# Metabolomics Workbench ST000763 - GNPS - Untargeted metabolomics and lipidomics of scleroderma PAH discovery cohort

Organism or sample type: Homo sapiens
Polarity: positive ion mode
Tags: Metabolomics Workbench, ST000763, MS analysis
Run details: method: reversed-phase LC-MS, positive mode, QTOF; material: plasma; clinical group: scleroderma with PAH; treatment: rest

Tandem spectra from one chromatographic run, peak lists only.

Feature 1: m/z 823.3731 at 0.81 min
437.1935;100 823.3781;65 409.1733;32 453.1661;12 455.1670;11 454.1748;5 438.1983;4

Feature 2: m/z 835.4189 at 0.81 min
421.2188;100 835.4164;59 437.1929;28 420.2017;5

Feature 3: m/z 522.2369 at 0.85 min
449.1485;100 393.0849;41 522.2393;19 337.0266;11 505.2176;9 260.9933;5

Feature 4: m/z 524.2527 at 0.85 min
451.1639;100 395.1009;23 524.2548;20 331.1304;12 387.1931;8 507.2286;8 433.1535;8 377.0923;6

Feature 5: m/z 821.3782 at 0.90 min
437.1939;100 407.1838;88 821.3876;40 453.1656;22 479.2374;4

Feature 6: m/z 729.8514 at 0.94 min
712.8228;100 729.8516;21 172.9761;10 394.9112;10 282.9453;8 392.9135;7

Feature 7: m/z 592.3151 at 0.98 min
592.3137;100 88.1135;18 512.4163;15 321.2522;5 294.2413;4 590.4667;3 88.0792;3 451.1578;2 437.1941;2 100.1097;2 178.1282;2 395.0985;2 344.1724;2 557.4281;1

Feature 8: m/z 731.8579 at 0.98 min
714.8229;100 731.8470;20 394.9103;11 172.9764;10 284.9430;7 282.9469;6 396.9081;5

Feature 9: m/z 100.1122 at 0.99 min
55.0581;100 83.0881;76 100.1147;62

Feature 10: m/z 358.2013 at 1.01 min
358.2019;100 313.1433;35 341.0941;34 149.0231;16 205.0871;12 91.0556;8 256.9626;6 309.2119;3 341.2663;3 229.0426;2 239.0701;2 300.2886;2 341.2208;2 165.0694;2

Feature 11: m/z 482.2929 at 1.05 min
482.2954;100 465.3602;50 447.3454;44 100.1127;26 429.3361;24 184.0723;21 411.3251;15 279.2310;9 401.3490;8 383.3246;5 405.3356;5 283.1723;4 223.1662;4 419.3568;4

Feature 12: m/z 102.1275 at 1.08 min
102.1301;100 60.0483;78 60.0848;25

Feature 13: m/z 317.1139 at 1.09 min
317.1147;100 282.2494;57 256.9631;25 300.2617;23 264.2446;12 246.2306;11 196.9192;7 257.1229;6 136.9314;5 281.2444;5 196.9486;3 254.2571;3 98.9786;3 196.9756;2

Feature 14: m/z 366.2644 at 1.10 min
88.1141;100 366.2656;30 88.0771;15 279.0942;8 100.1126;4

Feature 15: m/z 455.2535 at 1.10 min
455.2543;100 59.0635;68 437.3298;5 100.1125;3 401.3481;3

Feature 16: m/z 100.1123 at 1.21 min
55.0581;100 83.0881;75 100.1144;58 53.0419;5

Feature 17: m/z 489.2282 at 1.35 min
489.2275;100 59.0638;23 472.2774;8 249.1120;3 431.1834;3 119.0859;2 416.2206;2 472.3907;2 471.2717;2 250.1169;2 416.2091;2 133.0665;2 472.3304;2 454.4075;1

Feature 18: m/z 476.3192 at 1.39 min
476.3224;100 74.0977;50 431.1737;50 435.1182;5 319.0500;2 419.0861;2 375.1180;2 459.3074;2

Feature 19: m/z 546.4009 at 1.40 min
184.0729;100 529.3715;52 528.3426;26 403.2335;11 104.1075;10 291.2327;8 133.0856;5 247.2064;5

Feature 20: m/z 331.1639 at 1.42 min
149.0252;100 271.1542;68 98.9872;59 206.0857;45 176.9924;41 313.1569;41 235.1415;41 255.0016;37 314.1435;36 92.0585;35 91.0564;34 205.0837;29 314.1601;28 150.0275;27

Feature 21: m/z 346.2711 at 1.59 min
346.2745;100 329.0080;39 98.9855;16 252.9985;13 329.2419;10 174.9918;10 329.0964;9 250.9953;8 284.0161;7 214.0532;6 302.0336;5 329.3059;5 240.0287;4 100.1116;4

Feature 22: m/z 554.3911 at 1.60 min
496.3395;100 554.3931;14 184.0737;12 478.3292;8

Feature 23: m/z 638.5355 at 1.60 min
638.5264;100 100.1137;13 534.2884;11 496.3404;6 184.0725;4 578.3873;3 521.4229;2 478.2566;2 580.3531;2 371.2319;2 419.1856;1 503.4075;1 539.1223;1 580.3881;1

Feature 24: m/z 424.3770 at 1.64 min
239.1488;100 407.3366;48 133.0858;23 89.0606;14 177.1122;7

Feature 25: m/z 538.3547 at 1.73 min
538.3500;100 503.4052;68 521.4169;61 439.2451;23 391.3549;22 100.1129;21 467.3875;19 259.0139;19 305.1746;18 485.3947;16 465.1826;16 480.3419;12 437.1687;11 521.2421;10

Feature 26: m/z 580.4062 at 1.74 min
522.3545;100 580.4060;19 184.0728;11 504.3443;6

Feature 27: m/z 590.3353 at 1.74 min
435.1693;100 590.3364;76 491.2312;52 229.0023;26 379.1063;9 183.0410;8 100.1120;5

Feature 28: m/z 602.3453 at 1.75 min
602.3492;100 544.3342;22 503.2422;12 485.2603;11 557.2932;10 100.1135;7 240.2685;6 490.2463;5 119.0852;4 539.2906;3 567.4547;3 488.2429;3 585.4598;2 249.1147;2

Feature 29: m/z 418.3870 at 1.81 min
418.3891;100 100.1129;52 83.0875;5 319.1982;3 159.0825;3 358.1647;3 319.2811;3 401.3130;2 88.1142;2 345.2110;2 319.2181;2

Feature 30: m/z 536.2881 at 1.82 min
435.1704;100 491.2313;35 536.2896;35 229.0016;25 501.3970;12 183.0425;9 519.4053;9 379.1096;7 165.0326;5

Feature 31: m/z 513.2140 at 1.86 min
457.1519;100 513.2122;40

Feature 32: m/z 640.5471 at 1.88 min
640.5505;100 100.1134;19 580.3959;3 281.2443;3 577.4844;2 317.2726;2 83.0872;1 638.5024;1 299.2615;1

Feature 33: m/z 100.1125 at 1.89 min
55.0582;100 83.0883;68 100.1149;57

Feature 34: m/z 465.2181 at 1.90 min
235.1474;100 331.1451;54 259.0138;54 448.3508;45 237.1631;28 220.1233;26 213.0507;23 465.2219;21 313.1351;15 197.0749;14 447.3432;13 195.0411;12 225.0663;12 429.3351;10

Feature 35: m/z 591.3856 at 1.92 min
591.3788;100 436.1721;54 435.1668;26 229.0015;14 492.2312;13 100.1127;4 183.0409;4 230.0056;3 491.2258;3 101.1119;3 533.3389;2

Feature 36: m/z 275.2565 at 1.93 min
154.9790;100 113.9507;35 256.9566;29 184.0760;23 89.0600;16 98.9749;15 240.0967;14 215.0327;13 57.0764;12 131.9631;7 118.9230;7 233.1387;5 174.0014;4

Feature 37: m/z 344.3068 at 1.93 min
344.3074;100 268.2996;14 327.0791;12 327.0112;5 58.0689;3 174.9916;2 98.9850;2 251.0037;2 59.0641;2 327.2014;1 215.0273;1 152.0592;1 251.0440;1

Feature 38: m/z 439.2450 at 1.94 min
319.1949;100 379.2143;19 439.2481;12 422.3550;4

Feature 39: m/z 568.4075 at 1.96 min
510.3541;100 568.4059;15 184.0729;12 492.3422;7

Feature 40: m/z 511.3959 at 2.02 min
184.0735;100 493.3470;55 185.0766;29 455.1358;28 104.1077;24 328.2937;8 105.1108;7 125.0011;6

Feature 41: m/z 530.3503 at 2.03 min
471.2834;100 513.4174;9 426.1438;6 215.1561;6 104.1078;5 513.4446;5 233.1784;4 471.1991;4

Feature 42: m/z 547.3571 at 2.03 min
547.3594;100 59.0638;24 487.3108;3 531.2750;2 443.3126;2 487.3267;2 545.5298;2 488.2613;1

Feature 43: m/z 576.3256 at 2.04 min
576.3250;100 531.2737;72 119.0863;30 88.1140;26 397.2010;13 263.1278;12 411.1793;7 133.0649;7 433.1543;7 307.1180;4

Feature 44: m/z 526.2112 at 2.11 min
509.1866;100 453.1238;22 327.2033;13 526.2119;9 509.4056;8 184.0734;8 223.0510;7 397.0607;5 133.0858;4

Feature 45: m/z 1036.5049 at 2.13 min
531.2742;100 548.2999;44 1036.5090;38 397.2002;6

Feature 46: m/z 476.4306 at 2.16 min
476.4296;100 296.1973;41 100.1133;23 295.1940;20 356.2191;16 355.2162;4 416.2803;3 377.3275;2 83.0874;2

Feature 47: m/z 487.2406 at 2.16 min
487.2340;100 235.1089;23 281.0702;18 217.0981;11 151.0518;4 431.1724;1

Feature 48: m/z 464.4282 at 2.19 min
171.1381;100 464.4284;75 292.3000;69 310.3099;58 88.1136;51 446.3017;30 447.3383;28 411.3307;26 429.3377;18 401.3452;18 383.3264;12 447.3600;10 390.2928;9 223.1652;6

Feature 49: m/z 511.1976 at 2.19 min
511.1982;100 455.1350;27 184.0732;6 493.3514;3 185.0746;2 295.1947;2 494.3907;1

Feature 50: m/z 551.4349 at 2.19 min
295.1950;100 551.4336;85 534.2835;59 119.0857;8 120.0887;6

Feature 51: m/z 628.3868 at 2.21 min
415.2533;100 133.0861;21 177.1117;15 611.4716;14 546.3536;14 89.0612;9 268.3000;8 518.2736;7 516.2748;6 371.2290;5 221.1377;5

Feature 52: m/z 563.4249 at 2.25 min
563.4285;100 504.2546;13 283.1877;6 339.2493;6 503.2541;3 104.1081;2 545.4244;2 561.5395;1 301.2144;1 528.3962;1 503.3723;1 546.4055;1 105.1124;1

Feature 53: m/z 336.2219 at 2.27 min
295.1916;100 268.2621;25 294.2227;6

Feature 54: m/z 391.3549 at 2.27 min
149.0228;100 391.3529;22 167.0348;15 279.1567;10 71.0878;4

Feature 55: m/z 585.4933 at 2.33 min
372.2314;100 371.2281;65 133.0863;31 568.4512;27 177.1122;18 89.0610;16 527.3820;9 134.0908;7 178.1147;7 221.1395;4

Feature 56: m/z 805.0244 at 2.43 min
805.0223;100 522.3167;18 745.4742;9 546.3456;8 685.4558;7 543.3447;6 491.7980;5 506.3658;4 543.8570;4 547.3721;4 524.3791;4 769.3308;4 104.1062;3 500.8013;3

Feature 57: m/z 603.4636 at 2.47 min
321.2105;100 603.4667;79

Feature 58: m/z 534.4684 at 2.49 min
534.4720;100 100.1123;14 239.1474;3 119.0852;2 439.1368;2 435.3693;2 120.0878;2 431.2516;1 517.3823;1 309.2772;1 399.2090;1 414.1790;1 413.1881;1 435.2326;1

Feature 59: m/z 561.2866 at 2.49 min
561.2855;100 501.2342;6 441.1628;5 59.0639;5 282.2527;3 281.1804;3 544.3586;3 543.4539;3 321.2447;2 59.0702;2 501.1568;2 441.1881;2 543.4731;1 543.4929;1

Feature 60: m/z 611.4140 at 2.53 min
611.4155;100 576.4725;19 594.4853;9 558.4497;6 524.3732;4 491.3514;3 278.2169;2 184.0732;2 553.2415;2 279.2259;2 548.4739;2 313.2439;2 575.4652;2 593.4866;2
